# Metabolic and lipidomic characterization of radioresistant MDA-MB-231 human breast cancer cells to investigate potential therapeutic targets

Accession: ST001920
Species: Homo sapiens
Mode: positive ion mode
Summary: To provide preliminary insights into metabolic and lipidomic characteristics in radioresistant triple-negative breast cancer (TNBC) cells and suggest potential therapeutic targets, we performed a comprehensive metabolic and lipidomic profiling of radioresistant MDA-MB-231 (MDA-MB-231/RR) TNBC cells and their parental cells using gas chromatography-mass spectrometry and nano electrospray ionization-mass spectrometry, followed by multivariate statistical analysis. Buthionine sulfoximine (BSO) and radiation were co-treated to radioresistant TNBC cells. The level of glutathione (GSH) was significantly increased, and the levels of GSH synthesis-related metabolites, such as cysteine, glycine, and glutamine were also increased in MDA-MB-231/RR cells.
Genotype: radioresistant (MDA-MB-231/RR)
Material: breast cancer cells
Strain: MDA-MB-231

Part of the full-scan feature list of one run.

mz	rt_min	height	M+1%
835.8	1.00	1.7e4	-
821.5	1.00	1.6e4	-
609.0	1.01	2.8e4	-
833.2	1.01	2.3e4	74
769.4	1.01	2.0e4	70
703.6	1.01	1.9e4	-
1019.7	1.01	1.6e4	-
790.3	1.01	2.5e4	-
624.3	1.01	2.4e4	-
943.7	1.01	1.9e4	-
768.8	1.01	1.7e4	-
825.4	1.01	1.6e4	-
759.8	1.01	2.6e4	-
579.0	1.01	2.2e4	-
563.5	1.01	2.2e4	-
817.8	1.01	2.0e4	-
626.8	1.01	2.0e4	-
770.5	1.01	1.7e4	-
1033.0	1.01	1.7e4	-
817.2	1.01	3.0e4	-
824.9	1.01	2.0e4	-
684.0	1.01	1.8e4	-
611.0	1.01	2.9e4	-
825.1	1.01	2.1e4	-
830.8	1.01	2.0e4	-
735.1	1.01	2.0e4	-
687.9	1.01	1.9e4	-
705.3	1.01	1.8e4	-
592.0	1.01	1.7e4	-
818.4	1.02	3.3e4	-
734.7	1.02	2.9e4	-
744.4	1.02	2.4e4	-
794.7	1.02	2.4e4	80
783.4	1.02	2.0e4	-
921.5	1.02	1.6e4	-
522.4	1.02	1.9e4	-
810.8	1.02	1.9e4	-
780.3	1.02	1.6e4	-
785.1	1.02	3.2e4	-
815.6	1.02	2.4e4	-
1036.4	1.02	2.3e4	-
820.7	1.02	1.9e4	-
1041.8	1.02	1.8e4	77
484.9	1.02	1.7e4	-
769.4	1.02	2.3e4	-
811.3	1.02	1.8e4	-
836.6	1.02	1.8e4	73
707.4	1.02	1.8e4	-
896.7	1.02	1.7e4	-
746.5	1.02	2.9e4	-
768.4	1.02	2.9e4	-
799.5	1.02	2.4e4	-
611.3	1.02	2.4e4	-
522.0	1.02	2.2e4	-
626.8	1.02	2.0e4	-
766.4	1.02	2.0e4	-
744.3	1.02	1.9e4	-
1031.6	1.02	1.7e4	-
903.5	1.02	1.7e4	-
789.5	1.03	2.8e4	-
508.7	1.03	2.1e4	-
735.4	1.03	2.1e4	-
829.0	1.03	2.1e4	-
531.8	1.03	2.0e4	-
624.6	1.03	1.8e4	-
827.6	1.03	1.8e4	-
575.5	1.03	1.7e4	-
1040.5	1.03	1.7e4	-
611.0	1.03	3.1e4	-
508.6	1.03	2.4e4	-
823.0	1.03	2.3e4	-
625.0	1.03	2.2e4	-
792.5	1.03	2.2e4	-
615.0	1.03	1.9e4	-
791.1	1.03	1.7e4	-
1086.4	1.03	1.7e4	-
578.7	1.03	2.8e4	-
791.4	1.03	2.4e4	-
706.4	1.03	2.2e4	-
640.7	1.03	1.9e4	-
615.9	1.03	1.6e4	-
576.8	1.03	2.4e4	-
796.4	1.03	2.3e4	-
579.5	1.03	2.0e4	-
645.0	1.03	1.9e4	-
838.4	1.03	1.7e4	-
1074.4	1.03	2.3e4	-
610.8	1.04	2.9e4	-
810.4	1.04	2.4e4	-
725.4	1.04	1.8e4	-
793.4	1.04	1.8e4	-
624.8	1.04	2.5e4	-
814.7	1.04	2.3e4	-
746.9	1.04	2.2e4	-
1032.8	1.04	2.1e4	-
806.4	1.04	2.0e4	-
537.1	1.04	1.6e4	-
578.6	1.04	3.1e4	-
733.5	1.04	3.0e4	-
774.9	1.04	2.8e4	-
816.1	1.04	2.6e4	-
721.5	1.04	2.2e4	-
777.3	1.04	1.9e4	-
1055.5	1.04	1.8e4	-
1043.7	1.04	1.7e4	-
813.3	1.04	1.6e4	-
896.1	1.04	2.3e4	-
504.5	1.04	2.0e4	-
733.1	1.05	2.8e4	56
611.9	1.05	2.2e4	-
612.8	1.05	2.2e4	-
563.4	1.05	2.1e4	-
752.4	1.05	1.8e4	-
623.0	1.05	1.7e4	-
806.1	1.05	1.7e4	-
679.8	1.05	1.7e4	-
808.4	1.05	2.8e4	-
585.0	1.05	2.6e4	-
590.6	1.05	2.2e4	-
813.6	1.05	2.0e4	-
773.1	1.05	1.9e4	-
783.7	1.05	1.8e4	-
815.0	1.05	2.9e4	-
730.5	1.05	2.2e4	-
1008.1	1.05	1.9e4	-
775.6	1.05	1.8e4	-
718.1	1.05	1.7e4	-
584.8	1.05	2.1e4	54
812.4	1.05	1.9e4	-
531.9	1.05	1.9e4	-
757.7	1.05	1.7e4	-
564.4	1.05	2.3e4	-
685.1	1.05	2.1e4	-
592.8	1.06	3.2e4	-
610.4	1.06	2.8e4	-
768.5	1.06	2.4e4	-
895.7	1.06	2.4e4	-
594.1	1.06	2.3e4	-
747.4	1.06	2.3e4	-
590.9	1.06	2.0e4	-
782.2	1.06	2.2e4	-
985.3	1.06	2.1e4	-
591.2	1.06	2.0e4	-
1042.2	1.06	1.7e4	-
782.5	1.06	3.0e4	76
508.8	1.06	2.8e4	41
784.4	1.06	2.5e4	-
504.6	1.06	2.3e4	47
772.6	1.06	1.8e4	-
624.1	1.06	1.8e4	-
1025.7	1.06	1.7e4	-
799.1	1.06	2.6e4	-
598.4	1.06	1.8e4	61
985.3	1.07	2.6e4	-
833.5	1.07	2.1e4	-
616.9	1.07	1.9e4	-
796.2	1.07	1.9e4	-
718.1	1.07	1.8e4	-
815.2	1.07	3.0e4	-
718.6	1.07	2.7e4	70
768.3	1.07	2.5e4	-
748.4	1.07	1.9e4	-
1054.1	1.07	1.7e4	-
609.2	1.07	2.8e4	-
593.2	1.07	2.8e4	-
576.9	1.07	2.3e4	-
822.3	1.07	2.1e4	-
766.5	1.07	2.0e4	-
598.7	1.07	1.8e4	-
1033.5	1.07	1.7e4	-
755.5	1.07	1.7e4	-
828.5	1.07	1.6e4	65
797.8	1.07	1.6e4	-
816.8	1.07	3.3e4	-
833.5	1.07	2.3e4	-
836.2	1.07	1.9e4	62
808.0	1.07	1.7e4	-
770.5	1.07	1.7e4	-
774.0	1.07	1.7e4	-
1008.4	1.07	1.7e4	-
876.6	1.07	1.6e4	-
759.6	1.07	2.5e4	-
1169.3	1.07	1.9e4	-
795.7	1.07	1.8e4	-
905.8	1.07	1.7e4	-
562.9	1.08	2.7e4	-
1035.0	1.08	2.7e4	-
796.5	1.08	2.2e4	-
747.6	1.08	2.1e4	-
721.7	1.08	1.8e4	-
533.1	1.08	1.7e4	-
1037.7	1.08	1.6e4	-
785.8	1.08	3.2e4	-
1034.9	1.08	2.1e4	-
703.6	1.08	2.1e4	-
795.5	1.08	2.0e4	-
590.5	1.08	1.7e4	-
774.4	1.08	2.8e4	-
782.5	1.08	2.3e4	-
596.0	1.08	2.2e4	-
523.3	1.08	1.6e4	-
705.3	1.08	2.4e4	-
832.5	1.08	2.2e4	-
1168.4	1.08	2.2e4	73
832.0	1.08	2.0e4	-
735.4	1.08	2.0e4	-
799.4	1.08	2.0e4	-
810.5	1.08	2.0e4	-
791.4	1.08	1.9e4	-
780.5	1.08	1.8e4	-
597.0	1.08	1.7e4	-
799.8	1.08	3.1e4	-
608.8	1.08	3.0e4	-
719.9	1.08	2.1e4	-
812.7	1.08	1.9e4	-
905.5	1.08	1.8e4	-
578.9	1.09	3.0e4	-
685.1	1.09	2.0e4	-
792.3	1.09	1.8e4	-
826.2	1.09	2.0e4	-
810.8	1.09	2.0e4	-
775.9	1.09	1.9e4	-
639.2	1.09	1.8e4	-
625.9	1.09	1.6e4	-
782.6	1.09	3.2e4	-
820.2	1.09	3.0e4	-
817.7	1.09	2.5e4	-
704.4	1.09	2.1e4	-
1042.8	1.09	2.1e4	65
1061.7	1.09	1.7e4	-
721.3	1.09	2.4e4	-
769.3	1.09	2.4e4	-
596.3	1.09	2.0e4	-
809.8	1.09	1.8e4	-
778.5	1.09	1.7e4	-
629.1	1.09	1.7e4	-
577.9	1.09	2.7e4	-
895.8	1.09	2.3e4	-
798.4	1.09	2.3e4	-
831.3	1.09	2.1e4	-
724.4	1.09	1.7e4	-
1040.9	1.09	1.6e4	-
1014.8	1.10	2.3e4	-
824.7	1.10	2.2e4	-
601.0	1.10	1.9e4	-
615.1	1.10	1.8e4	-
640.3	1.10	1.6e4	-
985.4	1.10	2.4e4	-
813.5	1.10	2.3e4	-
824.2	1.10	2.1e4	-
776.2	1.10	2.1e4	-
1037.5	1.10	2.1e4	-
772.7	1.10	2.0e4	-
1036.9	1.10	2.0e4	-
1071.2	1.10	1.8e4	-
580.9	1.10	1.6e4	-
592.0	1.10	2.4e4	-
564.3	1.10	2.3e4	-
896.3	1.10	2.0e4	-
825.2	1.10	1.9e4	-
837.8	1.10	1.8e4	-
775.1	1.10	2.3e4	-
806.4	1.10	2.1e4	-
797.6	1.10	1.8e4	-
797.4	1.10	1.8e4	-
616.9	1.10	1.7e4	-
1014.3	1.10	3.0e4	-
832.7	1.10	2.5e4	-
585.0	1.10	2.5e4	-
772.8	1.10	2.3e4	-
612.0	1.10	2.2e4	-
686.1	1.10	2.0e4	-
783.0	1.10	1.8e4	-
826.8	1.10	1.7e4	-
1039.2	1.11	1.9e4	90
778.2	1.11	1.8e4	-
1168.0	1.11	1.8e4	-
722.4	1.11	1.6e4	-
775.2	1.11	2.8e4	-
799.4	1.11	2.4e4	-
703.5	1.11	2.4e4	-
896.2	1.11	2.3e4	70
747.5	1.11	2.2e4	76
606.6	1.11	1.9e4	-
1170.3	1.11	1.7e4	-
929.1	1.11	1.7e4	-
820.6	1.11	2.9e4	-
905.5	1.11	2.0e4	-
504.6	1.11	1.8e4	-
794.7	1.11	1.8e4	-
733.6	1.11	3.0e4	-
585.2	1.11	3.0e4	-
797.1	1.11	2.2e4	-
1056.3	1.11	1.8e4	-
1055.7	1.11	1.7e4	-
754.4	1.11	1.7e4	-
800.0	1.11	3.1e4	-
822.9	1.11	2.4e4	-
782.2	1.11	2.1e4	-
606.8	1.11	1.8e4	-
776.2	1.11	1.8e4	-
642.0	1.11	1.7e4	-
815.9	1.12	2.3e4	-
986.6	1.12	2.0e4	-
592.8	1.12	3.3e4	-
816.3	1.12	3.1e4	-
810.4	1.12	2.4e4	-
764.5	1.12	1.9e4	-
812.7	1.12	1.7e4	-
776.7	1.12	2.3e4	-
577.2	1.12	2.2e4	-
894.8	1.12	1.9e4	-
623.2	1.12	1.8e4	-
809.4	1.12	1.8e4	-
835.3	1.12	1.8e4	-
614.2	1.12	1.7e4	-
792.7	1.12	1.6e4	-
508.6	1.12	2.4e4	-
626.1	1.12	2.0e4	-
770.7	1.13	2.5e4	-
896.7	1.13	2.2e4	53
958.6	1.13	2.1e4	-
1043.6	1.13	1.9e4	85
591.5	1.13	1.7e4	-
748.4	1.13	2.1e4	-
772.5	1.13	2.1e4	-
798.5	1.13	2.0e4	-
1033.2	1.13	2.0e4	-
747.4	1.13	1.9e4	-
797.1	1.13	1.9e4	-
564.2	1.13	1.8e4	-
684.1	1.13	1.8e4	-
1042.2	1.13	1.7e4	89
1043.8	1.13	1.7e4	-
608.8	1.13	3.0e4	-
610.9	1.13	2.9e4	-
744.5	1.13	2.5e4	-
1035.9	1.13	2.5e4	74
523.0	1.13	2.2e4	-
704.6	1.13	2.1e4	-
794.3	1.13	1.9e4	-
1033.6	1.13	1.8e4	-
533.1	1.13	1.8e4	-
612.4	1.13	1.7e4	-
749.3	1.13	1.7e4	-
718.4	1.13	2.6e4	-
789.6	1.13	2.5e4	-
641.0	1.13	2.2e4	-
613.3	1.13	2.2e4	-
777.3	1.13	1.9e4	-
704.2	1.13	1.9e4	-
792.3	1.13	1.8e4	-
677.1	1.13	1.8e4	-
752.3	1.13	1.8e4	-
754.7	1.13	1.7e4	-
686.9	1.13	1.6e4	-
750.4	1.13	1.6e4	-
532.2	1.13	3.0e4	48
768.5	1.13	2.9e4	-
834.8	1.13	2.2e4	-
811.4	1.13	2.1e4	-
779.2	1.13	2.0e4	-
1168.5	1.13	1.9e4	86
773.4	1.13	1.6e4	-
818.1	1.14	3.0e4	-
815.1	1.14	2.5e4	-
823.3	1.14	1.9e4	-
780.5	1.14	1.9e4	-
959.4	1.14	1.7e4	-
626.3	1.14	1.7e4	-
808.6	1.14	3.0e4	-
593.2	1.14	2.7e4	-
806.5	1.14	2.5e4	66
986.3	1.14	2.1e4	-
564.6	1.14	1.8e4	-
606.6	1.14	1.6e4	-
720.0	1.14	1.8e4	-
1055.9	1.14	1.7e4	-
775.5	1.14	2.2e4	-
523.2	1.14	1.9e4	-
579.9	1.14	1.9e4	60
758.1	1.14	2.8e4	-
1034.3	1.14	2.4e4	-
626.9	1.14	2.0e4	-
680.1	1.14	1.7e4	-
590.9	1.15	3.0e4	-
1041.8	1.15	2.0e4	55
793.2	1.15	2.0e4	-
797.5	1.15	1.9e4	-
924.3	1.15	1.7e4	-
774.4	1.15	2.5e4	-
783.4	1.15	2.4e4	-
721.4	1.15	2.4e4	-
766.3	1.15	2.2e4	-
595.3	1.15	2.8e4	-
625.3	1.15	2.4e4	-
480.6	1.15	1.8e4	-
1087.1	1.15	1.7e4	-
615.0	1.15	1.7e4	-
592.4	1.15	2.6e4	-
